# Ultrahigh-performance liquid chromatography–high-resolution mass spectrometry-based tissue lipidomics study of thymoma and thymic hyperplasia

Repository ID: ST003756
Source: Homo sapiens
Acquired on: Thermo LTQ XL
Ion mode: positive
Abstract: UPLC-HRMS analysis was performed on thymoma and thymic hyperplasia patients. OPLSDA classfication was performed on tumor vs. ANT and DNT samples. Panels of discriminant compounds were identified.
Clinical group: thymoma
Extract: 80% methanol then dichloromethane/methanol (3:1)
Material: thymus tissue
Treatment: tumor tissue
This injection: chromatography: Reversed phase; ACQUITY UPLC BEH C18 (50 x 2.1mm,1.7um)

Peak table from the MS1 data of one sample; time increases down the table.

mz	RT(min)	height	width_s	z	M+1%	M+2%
787.166	9.56	1.2e4	4	-	-	-
843.582	9.56	1.2e4	10	-	-	-
786.793	9.58	4.1e4	5	-	-	-
738.542	9.58	3.0e4	14	1	66	-
787.787	9.58	2.5e4	14	-	-	-
788.853	9.58	2.2e4	8	-	-	-
429.206	9.58	1.8e4	16	-	-	-
198.746	9.58	1.7e4	16	-	-	-
788.747	9.58	1.5e4	12	-	-	-
789.748	9.58	1.3e4	12	-	-	-
785.992	9.58	1.2e4	13	-	-	-
789.555	9.58	1.2e4	6	-	-	-
786.021	9.58	1.2e4	16	-	-	-
786.405	9.59	4.5e4	15	3	128	-
786.826	9.59	3.5e4	20	-	-	-
786.338	9.59	2.9e4	19	-	-	-
788.729	9.59	2.3e4	20	-	-	-
789.102	9.59	1.7e4	14	-	-	-
786.062	9.59	1.4e4	13	-	-	-
965.715	9.59	1.3e4	11	-	-	-
790.177	9.59	1.2e4	16	-	-	-
787.650	9.61	1.0e5	17	-	-	-
787.761	9.61	2.3e4	21	-	-	-
756.553	9.61	1.6e4	14	1	71	-
788.883	9.61	1.4e4	6	-	-	-
786.446	9.62	5.8e4	17	-	-	-
824.612	9.62	4.1e4	28	1	56	-
196.851	9.62	4.0e4	16	-	-	-
787.481	9.62	2.6e4	21	-	-	-
429.215	9.62	1.9e4	12	-	-	-
788.986	9.62	1.1e4	21	-	-	-
241.435	9.62	1.1e4	10	-	-	-
811.655	9.64	2.0e4	26	-	-	-
787.041	9.64	1.2e4	16	-	-	-
786.650	9.65	1.2e5	7	-	-	-
786.430	9.65	2.4e4	10	-	-	-
786.313	9.65	1.5e4	10	1	67	-
721.546	9.65	1.3e4	23	-	-	-
540.533	9.68	1.4e4	17	-	-	-
795.587	9.70	2.6e4	18	-	-	-
794.584	9.70	2.5e4	9	-	-	-
194.377	9.70	1.4e4	13	-	-	-
768.651	9.71	2.6e4	17	1	44	-
846.633	9.71	1.9e4	19	1	55	-
172.797	9.71	1.7e4	9	-	-	-
172.685	9.71	1.6e4	13	-	-	-
787.436	9.71	1.4e4	7	-	-	-
728.602	9.71	1.4e4	16	-	-	-
786.690	9.73	3.6e4	8	1	43	-
769.502	9.73	2.6e4	17	-	-	-
769.616	9.73	2.3e4	22	-	-	-
198.740	9.73	2.2e4	14	-	-	-
627.498	9.73	1.8e4	8	-	-	-
794.949	9.73	1.7e4	21	-	-	-
768.437	9.73	1.7e4	16	-	-	-
788.549	9.73	1.6e4	13	2	71	-
628.506	9.73	1.3e4	12	-	-	-
745.620	9.74	2.0e4	20	-	-	-
786.388	9.74	1.6e4	6	-	-	-
768.392	9.74	1.6e4	8	-	-	-
768.713	9.74	1.5e4	13	-	-	-
769.585	9.76	7.6e4	8	-	-	-
170.792	9.76	6.2e4	3	-	-	-
888.644	9.76	1.9e4	28	-	-	-
788.574	9.76	1.8e4	11	-	-	-
768.704	9.76	1.8e4	15	-	-	-
768.692	9.76	1.8e4	17	1	47	-
768.412	9.76	1.6e4	17	1	50	-
797.574	9.76	1.5e4	14	-	-	-
769.462	9.76	1.4e4	8	-	-	-
577.495	9.76	1.4e4	26	-	-	-
170.903	9.76	1.2e4	13	-	-	-
768.606	9.77	5.8e4	16	-	-	-
768.681	9.77	1.7e4	15	1	50	-
768.420	9.77	1.6e4	17	1	51	-
768.628	9.78	5.5e4	4	-	-	-
786.705	9.78	2.0e4	5	-	-	-
768.328	9.78	1.1e4	13	3	186	-
196.856	9.80	3.4e4	5	-	-	-
788.639	9.80	1.6e4	4	-	-	-
769.451	9.80	1.5e4	14	-	-	-
577.483	9.80	1.1e4	12	-	-	-
170.681	9.81	9.7e4	10	-	-	-
769.606	9.81	3.6e4	11	1	18	-
192.141	9.81	3.1e4	19	-	-	-
192.391	9.81	1.6e4	17	-	-	-
769.424	9.81	1.2e4	12	-	-	-
170.792	9.83	8.6e4	8	-	-	-
768.311	9.83	1.6e4	15	3	215	-
768.822	9.83	1.2e4	8	-	-	-
768.624	9.84	7.2e4	11	1	47	-
768.493	9.84	5.6e4	17	1	50	-
768.477	9.84	5.3e4	9	1	53	-
627.504	9.84	3.6e4	11	-	-	-
196.853	9.84	3.2e4	9	-	-	-
768.658	9.84	2.7e4	17	-	-	-
768.461	9.84	2.6e4	12	1	55	-
768.405	9.84	1.8e4	6	3	106	-
768.381	9.84	1.7e4	13	3	83	-
799.627	9.84	1.6e4	15	-	-	-
758.606	9.84	1.3e4	22	1	46	-
884.610	9.84	1.2e4	13	-	-	-
769.407	9.84	1.2e4	10	-	-	-
768.446	9.86	2.3e4	16	-	-	-
769.643	9.86	1.9e4	13	-	-	-
768.758	9.86	1.7e4	6	-	-	-
768.789	9.86	1.6e4	13	-	-	-
768.511	9.87	5.8e4	20	-	-	-
627.492	9.87	2.2e4	8	1	63	-
856.524	9.87	1.3e4	24	-	-	-
768.595	9.89	1.0e5	10	-	-	-
882.603	9.89	9.5e4	14	1	58	-
809.586	9.89	9.2e4	13	-	-	-
776.614	9.89	6.0e4	14	1	53	-
712.586	9.89	2.3e4	11	-	-	-
628.514	9.89	2.2e4	10	-	-	-
884.519	9.89	1.8e4	23	-	-	-
787.557	9.89	1.6e4	7	-	-	-
429.223	9.89	1.3e4	12	-	-	-
768.460	9.90	2.5e4	5	-	-	-
530.322	9.90	1.7e4	13	-	-	-
889.647	9.90	1.3e4	23	-	-	-
768.479	9.92	2.8e4	9	1	47	-
627.517	9.92	2.1e4	18	-	-	-
526.291	9.92	1.9e4	11	-	-	-
786.521	9.92	1.6e4	9	-	-	-
784.583	9.95	1.2e5	13	1	42	-
196.855	9.95	2.6e4	10	-	-	-
733.620	9.97	7.1e4	12	1	44	-
820.580	9.97	2.3e4	16	-	-	-
688.585	9.97	1.7e4	11	1	45	-
852.644	9.97	1.4e4	12	1	64	-
635.618	9.98	8.8e4	14	1	35	9
786.558	9.98	3.3e4	7	-	-	-
790.531	9.98	2.5e4	20	1	53	-
872.648	9.98	1.5e4	14	1	54	-
429.403	9.98	1.3e4	10	-	-	-
436.340	10.00	1.1e4	15	-	-	-
862.628	10.01	5.2e4	17	1	43	-
710.570	10.01	4.3e4	30	1	47	-
786.546	10.01	1.2e4	6	-	-	-
821.584	10.04	1.8e4	15	-	-	-
738.602	10.04	1.3e4	10	-	-	-
712.232	10.07	2.8e4	14	1	39	27
812.783	10.09	1.3e4	3	-	-	-
196.852	10.10	2.7e4	5	-	-	-
616.575	10.10	2.0e4	16	-	-	-
552.533	10.10	1.4e4	16	-	-	-
836.653	10.12	1.6e4	11	-	-	-
771.572	10.13	9.1e4	16	-	-	-
744.582	10.13	8.4e4	21	-	-	-
812.536	10.13	6.5e4	19	1	47	-
812.481	10.13	4.3e4	17	1	41	-
812.738	10.13	3.2e4	20	-	-	-
627.498	10.13	1.7e4	7	-	-	-
812.247	10.13	1.3e4	16	-	-	-
812.933	10.13	1.2e4	15	-	-	-
812.689	10.15	6.9e4	12	1	49	-
816.623	10.15	5.2e4	20	1	17	-
834.594	10.15	4.9e4	21	1	42	-
812.510	10.15	4.1e4	19	1	43	19
812.492	10.15	3.4e4	17	1	48	-
540.533	10.15	1.8e4	9	-	-	-
812.262	10.15	1.7e4	8	-	-	-
812.326	10.15	1.6e4	20	2	143	-
812.983	10.15	1.5e4	9	2	114	-
908.618	10.15	1.4e4	13	-	-	-
812.241	10.15	1.4e4	6	1	80	-
812.197	10.15	1.3e4	12	-	-	-
813.568	10.16	4.5e4	12	-	-	-
812.768	10.16	3.5e4	14	1	53	-
196.855	10.16	3.3e4	5	-	-	-
812.317	10.16	1.6e4	21	2	143	-
812.995	10.16	1.4e4	7	-	-	-
812.223	10.16	1.2e4	9	-	-	-
812.211	10.16	1.2e4	17	-	-	-
812.299	10.16	1.1e4	18	1	69	-
813.531	10.18	2.6e4	12	-	-	-
203.282	10.18	1.8e4	16	-	-	-
812.955	10.18	1.7e4	15	-	-	-
198.741	10.18	1.5e4	16	-	-	-
813.765	10.18	1.4e4	7	-	-	-
813.881	10.18	1.2e4	4	-	-	-
203.407	10.19	2.2e4	21	-	-	-
813.474	10.19	1.9e4	7	-	-	-
746.621	10.19	1.7e4	7	-	-	-
812.332	10.19	1.6e4	5	2	156	-
813.395	10.19	1.6e4	8	3	164	-
813.833	10.19	1.6e4	16	-	-	-
745.533	10.19	1.4e4	5	-	-	-
812.253	10.19	1.2e4	7	-	-	-
812.201	10.19	1.2e4	5	-	-	-
812.156	10.19	1.2e4	7	-	-	-
605.503	10.19	1.1e4	10	-	-	-
753.561	10.21	7.2e4	15	1	28	-
203.156	10.21	4.7e4	20	2	17	-
813.695	10.21	3.9e4	16	1	19	-
196.856	10.21	3.7e4	14	-	-	-
198.738	10.21	2.5e4	14	-	-	-
811.611	10.21	2.2e4	11	-	-	-
812.400	10.21	2.0e4	14	2	68	-
812.365	10.21	2.0e4	16	2	92	-
812.345	10.21	1.8e4	16	-	-	-
812.308	10.21	1.5e4	10	2	101	-
812.878	10.21	1.5e4	19	1	64	-
815.314	10.21	1.4e4	17	-	-	-
429.247	10.21	1.3e4	10	-	-	-
813.083	10.21	1.2e4	14	-	-	-
812.033	10.21	1.2e4	9	3	154	-
812.185	10.21	1.2e4	16	-	-	-
812.678	10.22	8.9e4	14	1	56	14
812.525	10.22	4.0e4	11	-	-	-
812.499	10.22	3.8e4	18	-	-	-
928.581	10.22	1.7e4	21	-	-	-
812.354	10.22	1.7e4	20	2	111	-
744.612	10.22	1.6e4	16	-	-	-
812.282	10.22	1.5e4	15	-	-	-
744.497	10.22	1.4e4	8	-	-	-
813.446	10.22	1.1e4	16	3	161	-
812.564	10.24	8.9e4	12	-	-	-
745.619	10.24	5.6e4	16	-	-	-
812.471	10.24	4.3e4	14	-	-	-
745.587	10.24	3.5e4	20	-	-	-
812.427	10.24	2.9e4	19	3	103	-
812.814	10.24	2.7e4	14	1	43	-
688.204	10.24	2.5e4	14	-	-	-
813.701	10.24	2.2e4	14	1	34	-
813.721	10.24	2.2e4	18	1	36	-
273.493	10.24	2.1e4	22	-	-	-
812.884	10.24	2.1e4	11	1	45	-
603.492	10.24	1.7e4	14	-	-	-
813.222	10.24	1.3e4	8	-	-	-
812.520	10.25	3.6e4	20	-	-	-
812.462	10.25	3.1e4	12	3	87	-
196.860	10.25	2.9e4	5	-	-	-
814.583	10.25	2.8e4	14	-	-	-
812.391	10.25	2.3e4	15	2	59	-
812.409	10.25	2.1e4	18	2	69	-
604.500	10.25	1.7e4	5	-	-	-
914.659	10.25	1.4e4	17	-	-	-
751.591	10.25	1.3e4	13	-	-	-
772.574	10.27	2.0e4	18	-	-	-
812.437	10.27	1.9e4	21	1	59	-
812.271	10.27	1.2e4	20	-	-	-
813.588	10.28	6.9e4	12	1	70	-
812.696	10.28	5.8e4	20	-	-	-
813.559	10.28	3.3e4	13	1	77	-
795.592	10.28	3.1e4	18	-	-	-
812.446	10.28	2.8e4	13	-	-	-
777.608	10.28	2.3e4	18	-	-	-
689.195	10.28	1.5e4	17	-	-	-
813.463	10.28	1.4e4	19	3	87	-
793.568	10.30	1.9e4	24	-	-	-
198.733	10.30	1.5e4	14	-	-	-
813.507	10.30	1.5e4	25	-	-	-
744.502	10.30	1.3e4	10	-	-	-
812.910	10.30	1.3e4	17	2	66	-
605.520	10.30	1.3e4	14	1	61	-
812.858	10.30	1.2e4	8	-	-	-
835.614	10.30	1.1e4	20	-	-	-
745.536	10.31	2.7e4	6	-	-	-
603.503	10.31	2.1e4	19	-	-	-
744.530	10.33	3.3e4	6	-	-	-
688.575	10.34	1.4e4	12	-	-	-
198.740	10.36	1.2e4	13	-	-	-
782.568	10.37	2.2e4	27	1	53	-
603.512	10.39	2.5e4	10	-	-	-
604.508	10.39	1.6e4	19	-	-	-
605.500	10.39	1.2e4	14	-	-	-
824.612	10.40	5.9e4	14	1	50	16
812.668	10.40	3.4e4	6	-	-	-
817.575	10.40	2.1e4	44	-	-	-
774.631	10.40	1.5e4	21	-	-	-
797.651	10.42	4.6e4	18	1	43	-
812.686	10.42	3.6e4	6	-	-	-
774.566	10.42	1.3e4	25	-	-	-
746.584	10.43	7.6e4	20	-	-	-
746.503	10.43	1.4e4	20	-	-	-
802.633	10.43	1.3e4	16	-	-	-
746.692	10.43	1.2e4	18	-	-	-
605.508	10.43	1.2e4	14	1	59	-
790.590	10.43	1.2e4	14	1	44	-
746.659	10.45	2.6e4	21	1	51	-
746.537	10.45	2.3e4	9	1	45	-
746.676	10.48	1.8e4	8	-	-	-
796.582	10.48	1.3e4	15	-	-	-
830.679	10.50	1.8e4	16	1	21	-
768.584	10.50	1.7e4	20	1	53	-
866.650	10.50	1.6e4	15	-	-	-
816.571	10.51	4.7e4	57	-	-	-
186.653	10.51	1.4e4	21	-	-	-
747.576	10.54	3.0e4	16	-	-	-
746.681	10.54	1.5e4	14	-	-	-
747.556	10.54	1.2e4	10	-	-	-
746.632	10.56	6.9e4	18	1	50	10
829.675	10.56	2.5e4	21	-	-	-
664.576	10.56	1.8e4	13	-	-	-
796.662	10.59	1.2e4	5	-	-	-
746.717	10.59	1.2e4	13	-	-	-
746.527	10.61	1.9e4	8	-	-	-
746.669	10.62	2.0e4	12	1	47	-
814.557	10.64	3.0e4	45	-	-	-
746.659	10.65	1.5e4	8	1	74	-
746.703	10.65	1.3e4	19	-	-	-
746.515	10.65	1.1e4	11	-	-	-
797.649	10.67	1.3e4	21	-	-	-
665.509	10.68	1.5e4	18	-	-	-
635.618	10.70	7.3e4	35	1	38	8
585.526	10.70	1.4e4	23	-	-	-
681.483	10.70	1.3e4	21	-	-	-
796.591	10.72	3.5e4	9	-	-	-
796.663	10.72	1.5e4	9	-	-	-
747.579	10.72	1.4e4	8	-	-	-
810.598	10.73	1.1e5	21	1	45	-
780.588	10.73	2.9e4	14	1	44	14
746.562	10.73	2.0e4	10	-	-	-
503.499	10.73	1.1e4	17	-	-	-
796.648	10.75	2.4e4	22	-	-	-
747.642	10.75	1.4e4	12	-	-	-
572.254	10.75	1.3e4	16	-	-	-
796.655	10.76	1.9e4	13	1	46	-
524.538	10.78	2.7e4	12	1	36	-
826.628	10.78	1.5e4	28	-	-	-
820.581	10.79	1.6e4	20	-	-	-
198.734	10.79	1.1e4	26	-	-	-
132.101	10.81	6.3e4	63	-	-	-
584.523	10.81	3.9e4	27	-	-	-
612.554	10.83	2.2e4	26	1	39	-
502.496	10.86	2.5e4	33	-	-	-
596.596	10.86	2.1e4	16	-	-	-
827.660	10.86	1.9e4	19	1	49	-
797.572	10.86	1.3e4	13	-	-	-
770.616	10.86	1.2e4	6	-	-	-
888.644	10.87	2.0e4	13	1	50	-
890.660	10.87	1.7e4	22	-	-	-
773.577	10.91	6.4e4	15	-	-	-
797.589	10.91	2.3e4	22	-	-	-
770.593	10.92	4.5e4	18	1	44	-
196.853	10.92	1.9e4	15	-	-	-
528.512	10.92	1.7e4	52	-	-	-
794.545	10.92	1.2e4	12	-	-	-
794.601	10.92	1.2e4	16	-	-	-
629.512	10.92	1.1e4	15	-	-	-
629.528	10.94	1.5e4	8	1	63	-
771.531	10.98	1.2e4	11	-	-	-
838.603	11.00	3.6e4	7	-	-	-
770.516	11.00	1.3e4	14	1	42	-
629.535	11.00	1.2e4	5	-	-	-
198.738	11.00	1.1e4	23	-	-	-
838.554	11.02	1.9e4	15	1	44	-
862.629	11.02	1.7e4	17	1	64	-
770.632	11.02	1.5e4	13	-	-	-
196.849	11.02	1.4e4	7	-	-	-
770.498	11.02	1.4e4	10	1	38	-
629.519	11.02	1.2e4	5	-	-	-
792.549	11.03	1.5e4	16	-	-	-
799.638	11.05	2.8e4	21	-	-	-
752.531	11.05	2.4e4	13	-	-	-
752.588	11.05	2.3e4	15	1	46	34
578.560	11.05	2.0e4	18	-	-	-
752.598	11.05	1.9e4	4	1	41	-
702.542	11.06	6.2e4	16	1	36	10
550.554	11.06	1.6e4	14	-	-	-
384.346	11.08	2.5e4	71	-	-	-
838.606	11.08	2.4e4	13	1	47	33
196.855	11.08	1.4e4	15	-	-	-
712.586	11.11	1.1e5	15	1	41	7
740.618	11.11	6.2e4	12	1	43	10
713.640	11.11	3.5e4	12	1	47	13
838.683	11.11	2.4e4	11	-	-	-
733.555	11.11	2.1e4	15	-	-	-
623.618	11.11	2.0e4	15	1	41	-
770.539	11.11	1.6e4	6	1	53	-
838.711	11.11	1.3e4	18	1	49	-
668.582	11.13	7.9e4	17	1	39	8
478.496	11.14	1.4e4	15	1	37	-
732.552	11.16	5.2e4	16	-	-	-
782.566	11.18	2.3e4	18	1	50	-
847.686	11.18	1.8e4	19	1	46	-
616.497	11.18	1.4e4	15	-	-	-
631.468	11.19	2.1e4	16	1	38	-
828.646	11.21	1.6e4	19	-	-	-
615.494	11.26	4.4e4	17	-	-	-
274.274	11.33	3.0e4	27	1	13	-
636.578	11.33	1.9e4	17	1	38	-
636.538	11.33	1.8e4	16	1	44	-
610.565	11.33	1.7e4	16	-	-	-
610.519	11.33	1.4e4	12	1	48	-
174.160	11.34	6.9e4	28	-	-	-
111.091	11.34	4.7e4	23	-	-	-
116.143	11.34	2.7e4	30	-	-	-
250.956	11.34	2.3e4	38	-	-	-
104.106	11.34	1.2e4	23	-	-	-
704.557	11.36	3.3e4	17	-	-	-
874.665	11.36	2.4e4	22	1	53	25
117.138	11.36	1.5e4	24	-	-	-
302.305	11.36	1.1e4	29	-	-	-
113.107	11.38	6.4e4	62	-	-	-
429.404	11.38	4.8e4	30	-	-	-
436.341	11.38	2.7e4	32	-	-	-
